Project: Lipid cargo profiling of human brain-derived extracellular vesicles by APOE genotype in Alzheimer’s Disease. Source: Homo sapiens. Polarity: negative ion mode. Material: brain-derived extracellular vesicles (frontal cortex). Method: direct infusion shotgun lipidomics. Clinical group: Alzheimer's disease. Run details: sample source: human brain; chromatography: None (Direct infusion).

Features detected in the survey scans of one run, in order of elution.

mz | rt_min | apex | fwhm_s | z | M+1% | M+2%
877.628 | 3.86 | 4.8e4 | 4 | - | - | -
594.379 | 3.86 | 4.3e4 | 5 | - | - | -
808.510 | 3.86 | 4.3e4 | 7 | - | - | -
919.839 | 3.86 | 4.2e4 | 16 | - | - | -
920.925 | 3.86 | 4.1e4 | 8 | - | - | -
753.505 | 3.86 | 4.1e4 | 14 | - | - | -
698.973 | 3.86 | 4.0e4 | 4 | 2 | 115 | -
635.385 | 3.86 | 3.9e4 | 5 | - | - | -
788.977 | 3.86 | 3.9e4 | 9 | - | - | -
752.536 | 3.86 | 3.9e4 | 4 | - | - | -
851.638 | 3.86 | 3.8e4 | 5 | - | - | -
827.494 | 3.86 | 3.8e4 | 2 | - | - | -
856.498 | 3.86 | 3.7e4 | 5 | - | - | -
916.521 | 3.86 | 3.5e4 | 4 | - | - | -
776.437 | 3.86 | 3.5e4 | 4 | - | - | -
634.336 | 3.86 | 3.4e4 | 4 | - | - | -
748.501 | 3.86 | 3.4e4 | 9 | - | - | -
830.551 | 3.86 | 3.4e4 | 4 | - | - | -
918.948 | 3.86 | 3.3e4 | 5 | - | - | -
825.933 | 3.86 | 4.6e4 | 5 | - | - | -
908.925 | 3.90 | 3.4e4 | 5 | - | - | -
554.954 | 3.90 | 2.8e4 | 3 | - | - | -
783.536 | 3.91 | 2.3e4 | 4 | - | - | -
644.960 | 3.92 | 2.9e4 | 4 | - | - | -
661.547 | 3.93 | 4.5e4 | 5 | - | - | -
560.591 | 3.93 | 3.8e4 | 6 | - | - | -
699.981 | 3.93 | 3.6e4 | 5 | - | - | -
657.579 | 3.94 | 9.9e4 | 3 | - | - | -
853.509 | 3.94 | 8.7e4 | 4 | - | - | -
807.551 | 3.94 | 4.4e4 | 4 | - | - | -
901.628 | 3.94 | 4.4e4 | 3 | - | - | -
959.870 | 3.94 | 4.0e4 | 7 | - | - | -
781.521 | 3.94 | 3.9e4 | 6 | - | - | -
842.628 | 3.94 | 3.8e4 | 4 | - | - | -
894.926 | 3.94 | 3.4e4 | 4 | - | - | -
860.535 | 3.94 | 3.1e4 | 10 | - | - | -
847.627 | 3.95 | 4.3e4 | 3 | - | - | -
984.827 | 3.95 | 3.8e4 | 8 | - | - | -
878.933 | 3.95 | 3.4e4 | 15 | - | - | -
924.937 | 3.95 | 2.9e4 | 6 | - | - | -
